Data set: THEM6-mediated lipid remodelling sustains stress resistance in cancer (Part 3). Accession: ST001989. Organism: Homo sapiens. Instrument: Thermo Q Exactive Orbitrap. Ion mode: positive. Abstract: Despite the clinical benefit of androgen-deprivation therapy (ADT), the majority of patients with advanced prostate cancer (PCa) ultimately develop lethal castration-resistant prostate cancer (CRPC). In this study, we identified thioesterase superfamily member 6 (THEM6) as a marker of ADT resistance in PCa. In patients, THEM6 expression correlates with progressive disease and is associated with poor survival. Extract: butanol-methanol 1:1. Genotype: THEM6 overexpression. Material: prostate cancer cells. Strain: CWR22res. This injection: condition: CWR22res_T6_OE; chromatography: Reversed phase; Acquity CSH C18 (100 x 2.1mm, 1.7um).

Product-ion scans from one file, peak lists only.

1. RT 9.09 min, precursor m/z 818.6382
**OTHER PEAKS (<15%)** 202.996 / 304.949 / 340.865 / 646.615 / 784.200
**MAIN PEAKS (>15%)** 184.073 / 760.578

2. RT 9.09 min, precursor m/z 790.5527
**OTHER PEAKS (<15%)** 85.889 / 184.074 / 209.977 / 237.970 / 383.312 / 420.062 / 500.163 / 508.311 / 600.722 / 710.215
**MAIN PEAKS (>15%)** 605.549

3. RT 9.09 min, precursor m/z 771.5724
**OTHER PEAKS (<15%)** 86.096 / 146.981 / 185.077 / 577.516 / 599.497 / 600.500 / 723.492 / 724.494 / 760.578 / 761.576
**MAIN PEAKS (>15%)** 184.073

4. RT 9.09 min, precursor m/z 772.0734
**OTHER PEAKS (<15%)** 86.096 / 146.981 / 184.049 / 185.076 / 196.073 / 578.521 / 599.499 / 600.496 / 601.502 / 723.487 / 724.491 / 760.575 / 761.577
**MAIN PEAKS (>15%)** 184.073

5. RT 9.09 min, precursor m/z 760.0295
**OTHER PEAKS (<15%)** 86.096
**MAIN PEAKS (>15%)** 184.073

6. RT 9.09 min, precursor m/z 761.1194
**OTHER PEAKS (<15%)** 86.096 / 185.076
**MAIN PEAKS (>15%)** 184.073

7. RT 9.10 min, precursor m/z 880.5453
**OTHER PEAKS (<15%)** 78.090 / 85.118 / 158.822
**MAIN PEAKS (>15%)** 146.981 / 599.496 / 723.491 / 782.568

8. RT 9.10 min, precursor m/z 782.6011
**OTHER PEAKS (<15%)** 59.078 / 69.073 / 75.977 / 86.952 / 129.029 / 253.254 / 303.858 / 323.383
**MAIN PEAKS (>15%)** 86.096 / 146.981 / 184.073 / 577.518 / 599.499 / 723.491

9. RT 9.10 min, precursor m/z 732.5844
**OTHER PEAKS (<15%)** 86.096 / 104.106 / 185.076 / 732.585
**MAIN PEAKS (>15%)** 184.073

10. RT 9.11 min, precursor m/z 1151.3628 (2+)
**OTHER PEAKS (<15%)** 599.499 / 724.494 / 1520.202 / 1673.548 / 1700.764 / 2268.453
**MAIN PEAKS (>15%)** 184.073 / 723.492 / 760.579 / 761.592 / 782.562 / 783.568 / 1521.151 / 1543.134

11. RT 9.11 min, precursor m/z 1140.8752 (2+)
**OTHER PEAKS (<15%)** 184.048 / 185.076 / 188.317 / 196.118 / 671.282 / 952.754 / 1039.600 / 1520.155
**MAIN PEAKS (>15%)** 184.073 / 760.582 / 761.586 / 1521.155

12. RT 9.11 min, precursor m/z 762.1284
**OTHER PEAKS (<15%)** 86.096 / 186.077
**MAIN PEAKS (>15%)** 184.073 / 185.076

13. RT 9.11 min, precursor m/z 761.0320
**OTHER PEAKS (<15%)** 86.096 / 185.076
**MAIN PEAKS (>15%)** 184.073

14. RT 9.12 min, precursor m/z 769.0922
**OTHER PEAKS (<15%)** 185.076 / 760.581 / 761.588
**MAIN PEAKS (>15%)** 184.073

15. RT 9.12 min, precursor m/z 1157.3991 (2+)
**OTHER PEAKS (<15%)** 169.020 / 185.076 / 532.069 / 587.802 / 724.738 / 986.945 / 999.622 / 1005.490 / 1522.174
**MAIN PEAKS (>15%)** 184.073 / 760.582 / 761.586 / 1520.157 / 1521.161

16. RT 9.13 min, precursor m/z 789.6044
**OTHER PEAKS (<15%)** 55.893 / 71.025 / 192.775 / 398.212 / 559.298 / 789.599
**MAIN PEAKS (>15%)** 184.073 / 185.076 / 186.077

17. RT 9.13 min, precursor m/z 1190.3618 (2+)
**OTHER PEAKS (<15%)** 182.176 / 216.838 / 230.867 / 265.065 / 367.639 / 959.262
**MAIN PEAKS (>15%)** 184.073 / 760.578 / 761.588 / 1521.171 / 1522.177

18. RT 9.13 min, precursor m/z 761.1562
**OTHER PEAKS (<15%)** 185.076
**MAIN PEAKS (>15%)** 184.073

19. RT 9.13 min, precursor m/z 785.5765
**OTHER PEAKS (<15%)** 58.966 / 67.918 / 185.077 / 274.002 / 305.298 / 785.574
**MAIN PEAKS (>15%)** 184.073

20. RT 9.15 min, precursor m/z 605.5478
**MAIN PEAKS (>15%)** 66.839 / 89.744 / 90.652 / 91.293 / 132.786 / 133.703 / 139.291 / 140.211 / 152.451 / 174.143 / 184.426 / 231.712 / 463.619 / 605.544

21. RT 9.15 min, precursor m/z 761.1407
**OTHER PEAKS (<15%)** 86.096 / 185.076
**MAIN PEAKS (>15%)** 184.073

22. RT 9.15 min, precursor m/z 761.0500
**OTHER PEAKS (<15%)** 86.096 / 185.076
**MAIN PEAKS (>15%)** 184.073

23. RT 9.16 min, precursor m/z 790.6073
**OTHER PEAKS (<15%)** 57.070 / 71.085 / 81.070 / 83.085 / 95.085 / 97.101 / 109.101 / 184.073 / 265.252 / 267.267 / 339.288 / 341.304 / 352.283
**MAIN PEAKS (>15%)** 605.549

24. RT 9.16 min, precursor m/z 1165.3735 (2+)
**MAIN PEAKS (>15%)** 184.073 / 232.934 / 344.737 / 385.250 / 403.033 / 451.801 / 467.223 / 609.532 / 782.566 / 1620.601

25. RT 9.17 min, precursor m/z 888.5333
**OTHER PEAKS (<15%)** 86.036 / 87.016 / 124.064 / 323.310 / 339.287 / 352.285 / 448.171 / 476.311 / 508.723
**MAIN PEAKS (>15%)** 605.549

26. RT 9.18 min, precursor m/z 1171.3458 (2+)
**OTHER PEAKS (<15%)** 185.076 / 607.563 / 650.920 / 745.819 / 787.602 / 901.345 / 1128.480 / 1475.857 / 2078.751
**MAIN PEAKS (>15%)** 184.073 / 605.544 / 606.549 / 760.582 / 761.591

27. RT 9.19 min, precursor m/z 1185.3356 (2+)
**OTHER PEAKS (<15%)** 184.072 / 265.251 / 299.897 / 338.512 / 365.485 / 599.936 / 607.560 / 1024.384 / 1290.504 / 1321.415 / 1423.318 / 1423.668
**MAIN PEAKS (>15%)** 605.548 / 606.553

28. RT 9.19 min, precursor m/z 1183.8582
**OTHER PEAKS (<15%)** 86.096 / 106.068 / 129.979 / 159.196 / 185.835 / 230.051 / 711.956 / 786.591 / 787.599 / 981.405 / 1116.368
**MAIN PEAKS (>15%)** 184.073 / 605.549 / 606.551

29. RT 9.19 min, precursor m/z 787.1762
**OTHER PEAKS (<15%)** 86.096 / 185.076
**MAIN PEAKS (>15%)** 184.073

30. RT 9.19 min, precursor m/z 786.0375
**OTHER PEAKS (<15%)** 86.096
**MAIN PEAKS (>15%)** 184.073

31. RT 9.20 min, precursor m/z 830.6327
**OTHER PEAKS (<15%)** 253.731 / 469.716 / 786.599
**MAIN PEAKS (>15%)** 184.073

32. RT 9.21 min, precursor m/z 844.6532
**OTHER PEAKS (<15%)** 75.916 / 100.985 / 125.133 / 131.119 / 142.079 / 164.975 / 813.393
**MAIN PEAKS (>15%)** 184.073 / 786.594

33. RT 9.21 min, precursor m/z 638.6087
**MAIN PEAKS (>15%)** 61.942 / 71.053 / 106.977 / 173.172 / 266.986 / 283.262 / 311.293 / 437.943 / 638.603

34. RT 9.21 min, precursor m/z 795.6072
**OTHER PEAKS (<15%)** 86.096 / 185.077 / 222.197 / 455.533 / 606.549 / 654.539 / 786.597 / 787.593 / 795.599
**MAIN PEAKS (>15%)** 184.073

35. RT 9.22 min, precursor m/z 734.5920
**OTHER PEAKS (<15%)** 86.096 / 185.076
**MAIN PEAKS (>15%)** 184.073

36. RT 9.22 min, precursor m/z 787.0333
**OTHER PEAKS (<15%)** 86.096 / 185.076
**MAIN PEAKS (>15%)** 184.073

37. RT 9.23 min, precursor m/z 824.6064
**OTHER PEAKS (<15%)** 67.037 / 85.944 / 179.891
**MAIN PEAKS (>15%)** 184.072

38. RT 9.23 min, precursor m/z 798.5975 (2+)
**OTHER PEAKS (<15%)** 185.076 / 196.073 / 625.518 / 626.523 / 749.512 / 751.517 / 786.605 / 787.605 / 788.606 / 808.581 / 809.578 / 810.587
**MAIN PEAKS (>15%)** 184.073 / 798.600

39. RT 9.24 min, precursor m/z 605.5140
**MAIN PEAKS (>15%)** 91.084 / 95.085 / 524.822

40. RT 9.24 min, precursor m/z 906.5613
**MAIN PEAKS (>15%)** 64.070 / 114.858 / 146.981 / 160.132 / 364.407 / 392.253 / 585.996 / 593.753 / 612.961 / 615.883 / 625.519 / 749.505 / 808.574

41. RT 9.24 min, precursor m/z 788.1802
**OTHER PEAKS (<15%)** 86.096 / 186.077
**MAIN PEAKS (>15%)** 184.073 / 185.076

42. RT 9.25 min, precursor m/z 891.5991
**OTHER PEAKS (<15%)** 63.031 / 125.855 / 385.881 / 581.753
**MAIN PEAKS (>15%)** 631.563 / 652.536

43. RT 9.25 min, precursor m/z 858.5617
**OTHER PEAKS (<15%)** 156.804 / 674.486 / 778.045
**MAIN PEAKS (>15%)** 184.073 / 760.574

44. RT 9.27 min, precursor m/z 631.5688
**MAIN PEAKS (>15%)** 52.036 / 57.950 / 100.057 / 151.183 / 213.187 / 276.221 / 372.167 / 418.726 / 631.564

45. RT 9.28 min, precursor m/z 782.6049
**OTHER PEAKS (<15%)** 82.077 / 86.096 / 100.009 / 146.981 / 184.048 / 239.018 / 265.712 / 285.775 / 577.513 / 599.497 / 645.744 / 723.491
**MAIN PEAKS (>15%)** 184.073

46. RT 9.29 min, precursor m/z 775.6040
**OTHER PEAKS (<15%)** 86.097 / 184.911 / 185.076 / 325.085 / 357.039 / 775.602
**MAIN PEAKS (>15%)** 184.073

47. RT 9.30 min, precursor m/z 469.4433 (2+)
**OTHER PEAKS (<15%)** 65.489 / 83.657 / 108.428 / 200.990 / 211.571 / 234.786 / 424.314 / 519.333
**MAIN PEAKS (>15%)** 91.294 / 268.299 / 341.352 / 469.442 / 597.520

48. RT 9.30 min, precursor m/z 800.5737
**MAIN PEAKS (>15%)** 71.086 / 184.073 / 256.250 / 301.135 / 615.571

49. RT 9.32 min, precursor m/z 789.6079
**OTHER PEAKS (<15%)** 73.950 / 86.096 / 104.107 / 141.136 / 182.953 / 187.080 / 299.354 / 454.292 / 712.503 / 717.961 / 789.608
**MAIN PEAKS (>15%)** 184.073 / 185.076 / 186.077

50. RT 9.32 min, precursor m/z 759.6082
**OTHER PEAKS (<15%)** 86.096 / 185.076 / 202.878 / 234.804 / 241.742 / 294.881 / 759.609
**MAIN PEAKS (>15%)** 184.073

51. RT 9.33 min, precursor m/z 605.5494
**MAIN PEAKS (>15%)** 56.079 / 116.011 / 292.098 / 596.056

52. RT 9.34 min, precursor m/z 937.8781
**MAIN PEAKS (>15%)** 322.655 / 341.351 / 651.577 / 781.081

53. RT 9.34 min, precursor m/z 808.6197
**OTHER PEAKS (<15%)** 63.019 / 86.096 / 220.277 / 603.531
**MAIN PEAKS (>15%)** 146.981 / 184.073 / 625.513 / 749.505

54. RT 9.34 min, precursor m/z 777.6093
**OTHER PEAKS (<15%)** 58.955 / 76.001 / 255.056 / 390.233 / 454.807 / 777.603
**MAIN PEAKS (>15%)** 184.073 / 185.077 / 186.078

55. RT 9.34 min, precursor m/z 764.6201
**OTHER PEAKS (<15%)** 96.128 / 178.870 / 185.076 / 186.077 / 207.940 / 325.282 / 378.277 / 379.260 / 387.287 / 442.415 / 557.668 / 582.410 / 764.609
**MAIN PEAKS (>15%)** 184.073

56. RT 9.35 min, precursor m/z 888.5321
**OTHER PEAKS (<15%)** 74.940 / 79.997 / 105.985 / 184.072 / 206.084 / 215.054 / 573.628 / 687.916 / 797.778 / 830.626
**MAIN PEAKS (>15%)** 605.551

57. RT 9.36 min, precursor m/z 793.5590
**MAIN PEAKS (>15%)** 125.828 / 148.888 / 152.200 / 184.073 / 245.064 / 258.719 / 292.224 / 347.156 / 464.420 / 608.558 / 652.534 / 758.120

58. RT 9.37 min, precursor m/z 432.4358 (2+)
**OTHER PEAKS (<15%)** 78.840 / 91.294 / 119.568 / 137.345 / 148.173 / 420.710 / 799.445
**MAIN PEAKS (>15%)** 268.299 / 310.272 / 341.354 / 432.436

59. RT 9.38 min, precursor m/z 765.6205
**OTHER PEAKS (<15%)** 113.078 / 147.862 / 360.973 / 711.503 / 725.996 / 765.617
**MAIN PEAKS (>15%)** 184.073 / 185.076

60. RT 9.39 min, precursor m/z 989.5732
**MAIN PEAKS (>15%)** 82.542 / 88.299 / 88.774 / 90.599 / 139.690 / 249.183 / 260.628 / 631.565
